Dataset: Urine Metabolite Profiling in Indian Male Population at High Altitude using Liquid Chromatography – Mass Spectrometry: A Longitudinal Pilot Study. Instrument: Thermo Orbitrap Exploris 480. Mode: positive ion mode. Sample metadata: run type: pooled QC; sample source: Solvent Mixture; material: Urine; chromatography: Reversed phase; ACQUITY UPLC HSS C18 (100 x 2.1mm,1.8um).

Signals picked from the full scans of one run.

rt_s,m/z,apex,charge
377,253.1801,2.4e6,-
377,211.1444,2.3e6,-
377,128.1072,2.1e6,-
378,281.1056,8.2e6,-
378,360.2137,7.3e6,-
378,390.2496,4.8e6,-
378,283.1028,2.6e6,-
378,289.1654,2.4e6,-
379,608.3862,1.7e7,-
379,386.2183,1.3e7,1
379,502.2294,7.0e6,-
379,290.1427,3.7e6,-
379,458.2032,3.7e6,-
379,208.0972,2.7e6,-
379,200.1285,2.1e6,-
380,801.6538,8.2e6,2
380,801.9040,5.9e6,2
380,403.1972,3.9e6,1
380,245.1388,3.8e6,-
380,313.1652,3.7e6,-
380,222.1129,3.6e6,-
380,167.0706,3.4e6,-
380,433.1139,3.2e6,-
380,354.1767,3.1e6,-
380,410.1490,3.0e6,-
380,641.7245,2.6e6,-
380,234.1163,2.6e6,-
380,416.1563,2.1e6,-
380,436.1824,1.9e6,-
381,560.9978,1.0e7,3
381,249.1491,6.9e6,1
381,840.9928,6.9e6,2
381,443.1923,6.3e6,-
381,382.1716,6.1e6,1
381,248.0923,4.9e6,-
381,362.1818,3.8e6,-
381,242.1392,3.5e6,-
381,258.1341,3.3e6,-
381,592.3186,3.2e6,-
381,434.1667,2.7e6,-
381,166.0865,2.5e6,-
381,249.1126,2.3e6,-
381,483.1848,2.1e6,-
381,425.1819,2.0e6,-
381,284.1499,1.8e6,-
381,246.1341,1.7e6,-
382,185.1176,1.5e7,1
382,167.1070,1.5e7,1
382,361.1501,9.8e6,1
382,183.1859,7.5e6,-
382,669.2663,6.6e6,-
382,322.1691,5.9e6,-
382,456.1888,4.9e6,-
382,383.1321,4.9e6,-
382,280.1547,3.7e6,-
382,394.2090,3.5e6,-
382,776.6422,3.5e6,-
382,776.3917,3.5e6,-
382,107.0857,3.4e6,-
382,175.1485,2.8e6,-
382,271.2022,2.6e6,-
382,621.3153,2.4e6,-
382,271.1195,2.3e6,-
382,332.1534,2.0e6,-
383,194.0815,1.3e7,-
383,119.0493,1.2e7,-
383,372.2389,1.1e7,1
383,420.1875,1.0e7,1
383,622.3655,9.4e6,-
383,387.2023,6.0e6,-
383,544.1861,4.2e6,-
383,259.1657,3.5e6,-
383,294.1706,3.1e6,-
383,421.1826,2.7e6,-
384,652.4124,1.4e7,1
384,306.1740,1.3e7,-
384,638.0262,1.3e7,-
384,956.5357,1.1e7,2
384,559.2759,7.6e6,-
384,232.0706,6.6e6,-
384,384.1484,6.3e6,-
384,325.1288,4.2e6,-
384,431.0983,3.5e6,-
384,296.1498,3.5e6,-
384,484.2399,3.4e6,-
384,440.2136,2.6e6,-
384,245.1177,2.3e6,-
384,363.2032,2.3e6,-
384,116.0708,2.1e6,-
384,279.1233,2.1e6,-
384,318.1917,2.1e6,-
384,554.2246,2.0e6,-
385,550.2329,1.3e7,1
385,360.2138,8.3e6,-
385,467.1308,6.6e6,-
385,333.1375,2.8e6,-
385,400.1434,2.0e6,-
385,584.1884,1.8e6,-
385,336.1484,1.7e6,-
385,123.1170,1.7e6,-
386,381.1765,1.6e7,1
386,471.2348,1.4e7,1
386,187.1332,1.1e7,-
386,345.1552,9.7e6,-
386,260.1862,8.0e6,-
386,398.1278,7.7e6,1
386,403.1587,4.6e6,-
386,252.1433,3.7e6,-
386,161.0964,3.4e6,-
386,151.1120,3.1e6,-
386,503.2797,1.9e6,-
387,388.2340,1.2e7,1
387,253.1440,1.0e7,-
387,297.0910,8.4e6,-
387,205.1438,8.0e6,-
387,398.2031,8.0e6,1
387,435.1620,7.8e6,-
387,199.0969,7.2e6,-
387,464.2137,6.8e6,1
387,462.1981,6.2e6,-
387,386.1641,5.4e6,-
387,666.3917,5.3e6,-
387,478.1931,5.0e6,-
387,141.1277,4.8e6,-
387,354.2284,4.1e6,-
387,298.1655,4.0e6,-
387,421.1252,3.7e6,-
387,346.1327,3.5e6,-
387,429.1766,3.5e6,-
387,170.0604,3.3e6,-
387,411.1659,2.2e6,-
387,397.1115,2.0e6,-
388,374.2546,1.0e7,1
388,201.1125,1.0e7,-
388,181.0863,9.2e6,-
388,696.4387,7.8e6,-
388,648.1966,7.4e6,1
388,252.1236,6.5e6,1
388,123.0807,5.7e6,-
388,183.1859,5.6e6,-
388,362.1817,5.6e6,-
388,163.0757,5.5e6,-
388,183.1019,5.2e6,-
388,568.2401,5.0e6,1
388,387.1661,4.9e6,-
388,344.1711,4.3e6,-
388,508.2189,4.1e6,1
388,291.1321,3.8e6,-
388,364.1975,3.7e6,-
388,588.1756,3.2e6,-
388,251.1396,2.8e6,-
388,446.2030,2.3e6,-
388,307.1658,2.0e6,-
388,437.1778,1.8e6,-
388,427.1595,1.8e6,-
388,218.1214,1.5e7,-
388,458.2032,1.3e7,1
388,201.0948,7.1e6,-
388,329.1602,5.1e6,-
388,418.2810,4.9e6,-
388,311.1971,4.4e6,-
388,217.1227,4.2e6,-
388,618.1861,3.8e6,-
388,289.1652,3.6e6,-
388,405.1766,3.3e6,-
388,538.2297,2.8e6,-
388,141.0913,2.6e6,-
388,205.0897,2.1e6,-
388,357.1188,2.0e6,-
389,346.0675,6.4e6,-
389,551.1853,6.1e6,-
389,264.1270,5.5e6,-
389,399.1672,5.4e6,1
389,446.1491,5.1e6,-
389,360.1662,4.9e6,-
389,191.0707,4.0e6,-
389,238.1079,3.6e6,-
389,244.1548,2.6e6,-
389,348.2388,2.1e6,-
389,432.3482,1.9e6,-
389,227.1646,1.7e6,-
390,297.1702,5.6e6,-
390,390.2496,5.1e6,-
390,206.0815,4.1e6,-
390,213.1126,3.3e6,-
390,280.1185,3.0e6,-
390,203.1282,2.8e6,-
390,447.2239,2.2e6,-
390,449.2393,2.1e6,-
390,288.1811,1.8e6,-
390,252.1600,1.8e6,-
391,476.2688,1.2e7,1
391,247.1334,9.7e6,1
391,441.1767,8.4e6,-
391,458.2581,8.4e6,-
391,237.1490,8.3e6,1
391,267.1597,6.0e6,-
391,348.1483,4.5e6,-
391,239.1284,3.7e6,-
391,370.1869,3.2e6,-
